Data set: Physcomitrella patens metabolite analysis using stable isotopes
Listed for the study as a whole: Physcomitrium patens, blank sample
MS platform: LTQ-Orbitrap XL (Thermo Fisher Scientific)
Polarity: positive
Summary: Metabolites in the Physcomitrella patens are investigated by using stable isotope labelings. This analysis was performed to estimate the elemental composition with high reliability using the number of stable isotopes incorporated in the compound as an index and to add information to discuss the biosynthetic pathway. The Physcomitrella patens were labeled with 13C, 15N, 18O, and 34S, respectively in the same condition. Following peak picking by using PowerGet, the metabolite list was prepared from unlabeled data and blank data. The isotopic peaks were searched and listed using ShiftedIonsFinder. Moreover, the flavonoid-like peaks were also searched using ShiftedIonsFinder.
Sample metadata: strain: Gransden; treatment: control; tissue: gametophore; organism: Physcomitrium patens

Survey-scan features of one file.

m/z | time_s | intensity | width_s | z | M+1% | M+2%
619.276 | 1809 | 6.5e4 | 20 | 1 | 33 | 6
183.138 | 1809 | 5.5e4 | 12 | 1 | 8 | -
216.196 | 1809 | 3.7e4 | 12 | - | - | -
200.237 | 1809 | 1.6e4 | 10 | - | - | -
158.961 | 1812 | 1.2e5 | 12 | 1 | 2 | -
158.003 | 1812 | 9.7e4 | 15 | - | - | -
112.018 | 1814 | 1.7e4 | 26 | - | - | -
209.117 | 1817 | 4.0e4 | 13 | - | - | -
227.128 | 1817 | 2.0e4 | 15 | - | - | -
334.295 | 1819 | 4.4e4 | 10 | - | - | -
539.249 | 1822 | 9.6e4 | 13 | 1 | 27 | -
521.238 | 1822 | 9.4e4 | 10 | 1 | 26 | -
556.275 | 1822 | 5.0e4 | 10 | 1 | 25 | -
1141.167 | 1835 | 5.6e4 | 12 | 1 | 62 | 21
102.091 | 1837 | 1.6e5 | 15 | - | - | -
158.003 | 1837 | 1.0e5 | 35 | - | - | -
575.118 | 1837 | 8.1e4 | 22 | 1 | 31 | 4
193.122 | 1837 | 6.8e4 | 12 | 1 | 9 | -
132.004 | 1837 | 2.4e4 | 265 | - | - | -
650.338 | 1837 | 2.0e4 | 10 | - | - | -
110.020 | 1842 | 8.7e4 | 30 | - | - | -
595.275 | 1844 | 2.8e4 | 13 | 1 | 34 | -
209.154 | 1852 | 5.3e4 | 15 | 1 | 13 | -
191.143 | 1852 | 3.1e4 | 13 | 1 | 9 | -
158.003 | 1855 | 1.0e5 | 28 | - | - | -
158.961 | 1860 | 1.4e5 | 20 | - | - | -
227.983 | 1860 | 7.7e4 | 23 | 1 | 5 | -
171.149 | 1862 | 1.2e5 | 363 | - | - | -
199.988 | 1862 | 6.6e4 | 25 | - | - | -
523.254 | 1862 | 4.9e4 | 13 | 1 | 30 | -
167.107 | 1862 | 4.7e4 | 13 | - | - | -
177.127 | 1862 | 4.4e4 | 10 | 1 | 9 | -
291.196 | 1862 | 2.9e4 | 13 | 1 | 22 | -
112.018 | 1862 | 2.4e4 | 18 | - | - | -
273.185 | 1862 | 2.0e4 | 13 | - | - | -
450.285 | 1862 | 1.7e4 | 13 | - | - | -
267.068 | 1862 | 1.7e4 | 13 | - | - | -
572.343 | 1865 | 4.0e4 | 10 | 1 | 36 | -
271.242 | 1865 | 2.4e4 | 13 | - | - | -
470.260 | 1872 | 8.0e4 | 13 | 1 | 19 | -
649.287 | 1872 | 7.6e4 | 13 | 1 | 32 | 5
348.202 | 1872 | 3.1e4 | 13 | 1 | 17 | -
581.296 | 1877 | 2.7e4 | 13 | 1 | 32 | -
102.092 | 1880 | 1.5e5 | 16 | - | - | -
158.003 | 1888 | 8.9e4 | 25 | - | - | -
226.180 | 1893 | 7.9e4 | 13 | 1 | 14 | -
289.249 | 1893 | 3.8e4 | 13 | 1 | 12 | -
633.415 | 1893 | 2.0e4 | 13 | 1 | 44 | -
110.020 | 1895 | 8.3e4 | 59 | - | - | -
111.020 | 1895 | 6.7e4 | 97 | - | - | -
577.301 | 1895 | 2.8e4 | 10 | 1 | 33 | -
112.018 | 1895 | 2.3e4 | 26 | - | - | -
470.260 | 1900 | 1.6e4 | 13 | - | - | -
575.118 | 1903 | 2.5e4 | 13 | 1 | 35 | -
555.092 | 1913 | 3.8e4 | 15 | 1 | 30 | -
287.237 | 1913 | 2.3e4 | 13 | 1 | 17 | -
158.003 | 1916 | 8.1e4 | 26 | - | - | -
484.275 | 1923 | 4.2e4 | 13 | 1 | 17 | -
209.117 | 1931 | 3.0e4 | 13 | - | - | -
191.107 | 1931 | 1.9e4 | 13 | - | - | -
110.020 | 1934 | 8.1e4 | 62 | - | - | -
102.034 | 1934 | 4.6e4 | 265 | - | - | -
246.170 | 1934 | 2.9e4 | 13 | - | - | -
274.201 | 1934 | 2.2e4 | 13 | 1 | 12 | -
229.143 | 1936 | 2.1e4 | 13 | - | - | -
158.003 | 1939 | 7.4e4 | 148 | - | - | -
555.092 | 1941 | 3.4e4 | 15 | 1 | 36 | -
691.261 | 1946 | 1.6e4 | 13 | 1 | 47 | -
288.253 | 1949 | 3.2e4 | 13 | - | - | -
232.191 | 1952 | 2.9e4 | 13 | - | - | -
407.258 | 1954 | 1.8e4 | 13 | - | - | -
102.091 | 1957 | 1.4e5 | 10 | - | - | -
666.434 | 1957 | 4.5e4 | 87 | 1 | 38 | 8
244.264 | 1962 | 4.2e4 | 10 | 1 | 16 | -
420.259 | 1962 | 2.5e4 | 15 | 1 | 21 | -
214.180 | 1967 | 2.3e4 | 20 | 1 | 10 | -
404.207 | 1977 | 1.7e4 | 13 | - | - | -
343.295 | 1980 | 8.9e4 | 13 | 1 | 18 | -
304.285 | 1980 | 1.9e4 | 10 | - | - | -
287.141 | 1987 | 9.2e4 | 15 | 1 | 14 | -
304.167 | 1987 | 2.0e4 | 15 | - | - | -
326.232 | 1992 | 2.3e4 | 20 | 1 | 18 | -
244.263 | 1997 | 4.3e4 | 10 | - | - | -
191.164 | 2000 | 3.2e4 | 15 | 1 | 9 | -
484.275 | 2008 | 5.3e4 | 13 | 1 | 18 | -
158.961 | 2015 | 1.6e5 | 16 | 1 | 7 | -
615.404 | 2015 | 6.7e4 | 13 | 1 | 44 | -
864.232 | 2018 | 1.2e5 | 16 | 2 | 67 | -
471.246 | 2018 | 1.2e5 | 10 | 1 | 14 | -
864.483 | 2018 | 1.1e5 | 16 | 1 | 6 | -
232.980 | 2018 | 1.1e5 | 10 | - | - | -
303.883 | 2018 | 9.8e4 | 10 | - | - | -
112.018 | 2018 | 9.4e4 | 10 | - | - | -
149.956 | 2018 | 7.3e4 | 10 | - | - | -
877.461 | 2018 | 6.1e4 | 10 | 2 | 77 | -
863.982 | 2018 | 5.7e4 | 18 | 1 | 69 | -
184.961 | 2018 | 5.4e4 | 10 | - | - | -
184.985 | 2018 | 5.2e4 | 10 | - | - | -
877.712 | 2018 | 4.9e4 | 16 | 2 | 74 | -
170.469 | 2018 | 4.3e4 | 10 | - | - | -
204.967 | 2018 | 3.6e4 | 10 | - | - | -
201.008 | 2018 | 3.4e4 | 10 | - | - | -
258.886 | 2018 | 3.3e4 | 8 | - | - | -
877.210 | 2018 | 2.6e4 | 10 | - | - | -
230.248 | 2018 | 2.2e4 | 16 | - | - | -
156.966 | 2018 | 2.0e4 | 10 | - | - | -
169.977 | 2018 | 1.9e4 | 10 | - | - | -
259.050 | 2018 | 1.7e4 | 10 | - | - | -
111.522 | 2018 | 1.6e4 | 10 | - | - | -
380.207 | 2031 | 2.8e4 | 13 | - | - | -
182.985 | 2039 | 6.3e4 | 502 | - | - | -
167.013 | 2039 | 2.4e4 | 395 | - | - | -
590.353 | 2044 | 2.3e4 | 13 | 1 | 32 | -
834.282 | 2062 | 1.9e4 | 48 | 1 | 37 | -
418.298 | 2077 | 2.3e4 | 280 | - | - | -
390.267 | 2077 | 2.1e4 | 249 | 1 | 19 | -
205.143 | 2084 | 5.8e4 | 8 | 1 | 11 | -
355.230 | 2089 | 3.1e4 | 348 | - | - | -
222.170 | 2089 | 2.5e4 | 15 | - | - | -
668.385 | 2089 | 2.0e4 | 13 | - | - | -
102.034 | 2092 | 3.8e4 | 175 | - | - | -
1146.309 | 2092 | 2.0e4 | 18 | 3 | 202 | -
299.201 | 2104 | 1.8e4 | 13 | - | - | -
158.961 | 2112 | 7.2e4 | 105 | - | - | -
186.956 | 2114 | 1.4e5 | 30 | - | - | -
599.409 | 2114 | 2.3e4 | 59 | - | - | -
432.238 | 2117 | 3.0e4 | 12 | 1 | 22 | -
235.169 | 2117 | 2.0e4 | 17 | - | - | -
418.222 | 2117 | 1.8e4 | 12 | - | - | -
404.207 | 2119 | 2.0e4 | 12 | 1 | 19 | -
273.253 | 2129 | 1.4e5 | 21 | 1 | 16 | -
259.238 | 2129 | 4.8e4 | 21 | 1 | 17 | -
250.178 | 2129 | 2.0e4 | 21 | - | - | -
291.195 | 2131 | 7.8e4 | 14 | 1 | 16 | -
199.133 | 2131 | 5.9e4 | 14 | 1 | 10 | -
302.269 | 2136 | 2.9e4 | 12 | 1 | 15 | -
316.284 | 2138 | 3.0e4 | 12 | 1 | 16 | -
348.326 | 2138 | 2.2e4 | 12 | - | - | -
223.059 | 2138 | 1.7e4 | 17 | - | - | -
241.074 | 2141 | 3.6e4 | 17 | - | - | -
191.128 | 2141 | 1.7e4 | 14 | - | - | -
272.295 | 2153 | 2.0e4 | 10 | - | - | -
291.196 | 2160 | 9.6e4 | 15 | 1 | 19 | -
336.253 | 2160 | 1.8e4 | 13 | 1 | 21 | -
398.267 | 2168 | 3.3e4 | 15 | 1 | 17 | -
181.122 | 2168 | 1.8e4 | 18 | - | - | -
302.269 | 2170 | 1.6e4 | 13 | - | - | -
694.401 | 2173 | 9.0e4 | 13 | 1 | 39 | 8
1098.335 | 2173 | 5.4e4 | 23 | 1 | 24 | -
1098.084 | 2173 | 4.7e4 | 20 | 2 | 102 | -
1098.836 | 2173 | 3.5e4 | 23 | 1 | 15 | -
659.364 | 2173 | 2.9e4 | 13 | 1 | 36 | -
1097.833 | 2173 | 1.9e4 | 23 | - | - | -
497.311 | 2173 | 1.8e4 | 13 | 1 | 24 | -
677.374 | 2176 | 6.2e4 | 13 | 1 | 38 | -
539.321 | 2176 | 1.8e4 | 13 | - | - | -
404.319 | 2183 | 4.7e4 | 173 | 1 | 19 | -
390.303 | 2183 | 2.7e4 | 144 | - | - | -
539.322 | 2196 | 5.7e4 | 12 | 1 | 30 | -
694.401 | 2196 | 4.0e4 | 11 | 1 | 40 | -
677.374 | 2196 | 1.9e4 | 11 | - | - | -
659.364 | 2196 | 1.7e4 | 12 | - | - | -
432.247 | 2198 | 3.3e4 | 23 | - | - | -
291.196 | 2198 | 2.8e4 | 13 | - | - | -
432.225 | 2198 | 2.4e4 | 21 | 1 | 20 | -
434.245 | 2200 | 5.8e4 | 26 | 1 | 11 | -
445.233 | 2200 | 2.2e4 | 26 | - | - | -
249.200 | 2200 | 2.2e4 | 11 | - | - | -
487.244 | 2200 | 2.0e4 | 23 | 1 | 29 | -
804.395 | 2202 | 4.1e4 | 14 | 1 | 56 | -
387.198 | 2202 | 3.0e4 | 10 | 1 | 19 | -
404.225 | 2202 | 2.8e4 | 14 | - | - | -
387.167 | 2202 | 2.5e4 | 16 | - | - | -
387.158 | 2202 | 2.4e4 | 14 | - | - | -
404.183 | 2202 | 2.3e4 | 16 | - | - | -
387.204 | 2202 | 2.1e4 | 14 | - | - | -
387.153 | 2202 | 2.1e4 | 8 | - | - | -
404.234 | 2202 | 1.9e4 | 18 | - | - | -
404.178 | 2202 | 1.9e4 | 14 | - | - | -
105.070 | 2204 | 1.5e5 | 12 | 1 | 7 | -
369.170 | 2204 | 1.4e5 | 12 | 1 | 21 | -
281.102 | 2204 | 1.3e5 | 12 | 1 | 15 | -
241.567 | 2204 | 9.1e4 | 12 | 2 | 23 | -
795.335 | 2204 | 8.8e4 | 14 | 1 | 48 | 12
121.065 | 2204 | 7.7e4 | 8 | - | - | -
486.097 | 2204 | 5.5e4 | 12 | 1 | 43 | 9
233.580 | 2204 | 5.3e4 | 12 | 2 | 30 | -
414.140 | 2204 | 2.8e4 | 10 | 2 | 48 | -
446.217 | 2204 | 2.7e4 | 12 | 1 | 24 | -
221.053 | 2204 | 2.6e4 | 12 | - | - | -
457.233 | 2204 | 2.4e4 | 12 | 1 | 23 | -
472.252 | 2204 | 2.3e4 | 10 | - | - | -
263.091 | 2204 | 2.2e4 | 12 | - | - | -
336.274 | 2204 | 2.2e4 | 21 | 1 | 19 | -
147.065 | 2204 | 2.0e4 | 14 | - | - | -
350.290 | 2204 | 1.9e4 | 21 | - | - | -
471.133 | 2204 | 1.8e4 | 12 | 1 | 28 | -
129.055 | 2204 | 1.7e4 | 12 | - | - | -
652.405 | 2206 | 1.4e5 | 16 | 1 | 38 | 8
811.309 | 2206 | 1.2e5 | 14 | 1 | 48 | 12
